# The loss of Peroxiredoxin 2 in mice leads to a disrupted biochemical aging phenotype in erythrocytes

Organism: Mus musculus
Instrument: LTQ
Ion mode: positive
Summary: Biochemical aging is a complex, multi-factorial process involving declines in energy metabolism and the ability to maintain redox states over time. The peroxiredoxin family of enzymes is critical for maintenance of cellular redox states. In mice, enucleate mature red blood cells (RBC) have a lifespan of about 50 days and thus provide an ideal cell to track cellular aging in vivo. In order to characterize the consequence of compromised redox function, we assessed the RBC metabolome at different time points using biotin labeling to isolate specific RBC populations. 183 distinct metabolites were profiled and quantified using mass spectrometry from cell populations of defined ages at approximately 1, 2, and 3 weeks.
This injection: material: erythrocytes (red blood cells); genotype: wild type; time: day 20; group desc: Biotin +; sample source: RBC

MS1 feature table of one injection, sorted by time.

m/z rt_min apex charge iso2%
120.2 1.58 6.5e3 - -
411.1 1.60 1.1e4 - -
204.1 1.61 2.1e4 - -
129.1 1.61 2.1e4 - -
323.2 1.64 3.0e4 - -
645.2 1.64 2.3e4 1 21
383.4 1.64 7.8e3 - -
182.1 1.64 5.3e4 - -
336.9 1.64 3.6e4 1 10
187.1 1.64 3.0e4 - -
352.1 1.66 1.7e4 1 -
101.2 1.67 1.2e4 - -
156.2 1.67 6.6e3 - -
144.1 1.68 1.1e4 - -
192.0 1.69 1.0e4 - -
134.2 1.70 2.0e4 - -
461.0 1.71 7.0e3 1 29
411.3 1.72 1.5e4 - -
190.1 1.72 1.1e4 - -
231.1 1.72 8.6e3 - -
240.1 1.72 1.7e4 - -
422.1 1.72 1.3e4 - -
491.1 1.75 2.1e4 1 13
412.0 1.75 6.9e3 - -
116.2 1.79 1.1e4 - -
242.1 1.80 9.0e3 - -
128.2 1.80 8.2e3 - -
419.2 1.80 8.0e3 - -
329.1 1.80 6.8e3 - -
375.4 1.80 6.3e3 - -
166.1 1.81 3.4e4 - -
180.2 1.81 3.4e4 - -
160.1 1.81 1.0e4 - -
434.0 1.81 9.0e3 1 -
336.5 1.81 6.4e3 - -
198.0 1.82 3.2e4 - -
121.1 1.83 4.2e4 - -
410.4 1.84 7.7e3 - -
302.2 1.84 2.7e4 1 -
309.7 1.84 7.7e3 - -
243.2 1.85 2.0e4 - -
446.1 1.85 1.1e4 1 -
452.0 1.85 1.0e4 - -
390.0 1.85 9.6e3 - -
531.1 1.86 4.0e4 1 17
308.0 1.86 2.4e4 - -
368.1 1.86 1.8e4 - -
451.6 1.86 1.3e4 - -
322.1 1.86 9.9e3 - -
258.0 1.86 8.3e3 - -
486.0 1.86 8.3e3 - -
445.0 1.86 8.2e3 - -
352.1 1.86 8.0e3 1 -
280.0 1.86 1.9e4 - -
305.0 1.86 1.4e4 - -
566.7 1.86 1.3e4 - -
336.1 1.86 1.2e4 - -
261.1 1.86 8.9e3 - -
286.1 1.86 7.9e3 - -
419.2 1.87 1.1e4 1 -
418.4 1.87 7.3e3 - -
475.2 1.87 6.7e3 - -
409.3 1.89 7.3e3 - -
217.1 1.90 4.7e4 - -
100.2 1.90 4.2e4 - -
380.1 1.90 3.4e4 1 -
491.2 1.90 7.2e3 - -
146.1 1.90 2.2e4 - -
241.1 1.90 7.6e3 - -
259.2 1.90 6.8e3 - -
225.1 1.91 1.4e4 - -
119.1 1.91 1.3e4 - -
410.4 1.91 1.0e4 - -
394.4 1.92 4.1e4 - -
475.1 1.92 8.4e3 1 29
121.1 1.94 3.8e4 - -
436.1 1.95 4.6e4 1 10
160.1 1.95 1.4e4 - -
246.0 1.97 1.4e4 - -
245.1 1.97 1.2e4 - -
531.1 1.98 5.0e4 1 11
231.1 1.98 3.3e4 - -
209.1 1.98 1.6e4 - -
266.1 1.98 7.7e3 - -
411.3 2.00 1.6e4 - -
286.2 2.00 1.3e4 - -
316.2 2.01 1.8e4 1 14
329.2 2.01 7.4e3 - -
422.0 2.01 6.6e3 1 -
354.2 2.02 9.5e3 - -
527.2 2.02 6.2e3 - -
409.1 2.03 6.8e3 - -
242.1 2.04 1.6e4 - -
295.4 2.04 6.3e3 - -
445.1 2.05 2.0e4 1 11
293.2 2.06 6.6e3 - -
410.1 2.07 7.8e3 - -
229.0 2.10 2.0e4 - -
392.1 2.10 9.4e3 - -
280.0 2.11 2.0e4 - -
239.1 2.12 1.1e4 - -
163.1 2.12 2.4e4 - -
204.1 2.12 1.9e4 - -
216.2 2.12 1.4e4 - -
125.2 2.12 9.9e3 - -
329.4 2.13 1.2e4 - -
284.1 2.13 6.6e3 - -
533.1 2.13 6.5e3 - -
339.2 2.14 6.2e3 - -
146.1 2.17 2.2e4 - -
129.1 2.18 4.2e4 - -
197.0 2.18 2.5e4 - -
301.0 2.18 8.6e3 - -
260.1 2.18 7.5e3 - -
142.2 2.18 6.8e3 - -
599.6 2.18 6.4e3 1 -
300.1 2.19 1.3e4 - -
228.1 2.19 9.0e3 - -
281.1 2.20 6.3e3 - -
318.1 2.21 1.1e4 - -
294.1 2.21 8.4e3 - -
425.5 2.21 7.8e3 - -
389.6 2.21 7.5e3 - -
529.0 2.21 7.0e3 1 -
603.8 2.21 3.4e4 - -
312.2 2.21 1.7e4 - -
233.3 2.21 1.7e4 - -
340.8 2.21 1.3e4 - -
320.1 2.21 9.7e3 - -
319.3 2.21 8.4e3 - -
314.1 2.21 7.8e3 - -
343.9 2.21 6.5e3 - -
592.9 2.21 6.1e3 - -
208.2 2.22 5.0e4 - -
232.1 2.22 2.7e4 - -
605.2 2.22 1.4e4 - -
441.0 2.22 1.1e4 1 -
340.3 2.22 1.1e4 - -
309.1 2.22 7.0e3 - -
205.1 2.24 3.0e4 - -
261.1 2.24 1.1e4 - -
409.0 2.24 8.0e3 - -
295.1 2.24 6.4e3 - -
117.2 2.24 1.2e4 - -
256.1 2.25 5.2e4 1 -
316.2 2.26 6.1e4 1 -
445.1 2.26 1.3e4 - -
269.4 2.27 2.1e4 - -
411.8 2.27 1.9e4 1 -
162.1 2.27 1.6e4 - -
275.1 2.27 1.4e4 - -
253.1 2.27 8.0e3 - -
164.0 2.27 3.1e4 - -
284.2 2.27 1.4e4 - -
289.1 2.27 8.9e3 - -
159.1 2.28 1.8e4 - -
247.1 2.28 6.1e3 - -
244.1 2.29 3.1e4 - -
252.1 2.29 7.4e3 - -
239.2 2.30 1.9e4 - -
259.2 2.30 8.0e3 - -
523.9 2.30 6.6e3 1 -
240.1 2.31 5.7e4 1 -
148.2 2.32 2.2e4 - -
121.2 2.32 3.2e4 - -
138.2 2.32 1.2e4 - -
445.1 2.33 2.2e4 - -
246.1 2.33 1.8e4 - -
300.1 2.33 1.6e4 - -
357.2 2.33 7.2e3 - -
412.6 2.35 7.2e3 1 -
410.1 2.35 1.2e4 - -
394.4 2.37 5.2e4 - -
411.1 2.37 2.5e4 - -
235.1 2.37 1.1e4 - -
408.7 2.38 6.9e3 - -
328.1 2.39 6.3e3 - -
445.1 2.40 5.5e4 1 11
533.1 2.41 1.1e4 1 24
161.1 2.42 1.5e4 - -
412.0 2.44 1.7e4 - -
445.1 2.45 5.9e4 1 -
468.0 2.45 4.6e4 1 13
233.2 2.45 1.5e4 - -
193.2 2.47 1.4e4 - -
416.2 2.47 1.5e4 - -
242.1 2.48 1.2e4 - -
113.2 2.48 8.6e3 - -
264.1 2.48 7.5e3 - -
300.1 2.49 5.4e4 1 -
261.1 2.49 1.7e4 - -
183.1 2.49 1.5e4 - -
329.3 2.49 1.1e4 - -
507.5 2.49 7.6e3 - -
805.6 2.49 7.1e3 - -
305.1 2.49 6.6e3 - -
206.1 2.49 5.0e4 - -
201.0 2.49 3.4e4 - -
188.1 2.49 3.0e4 - -
194.1 2.49 2.8e4 - -
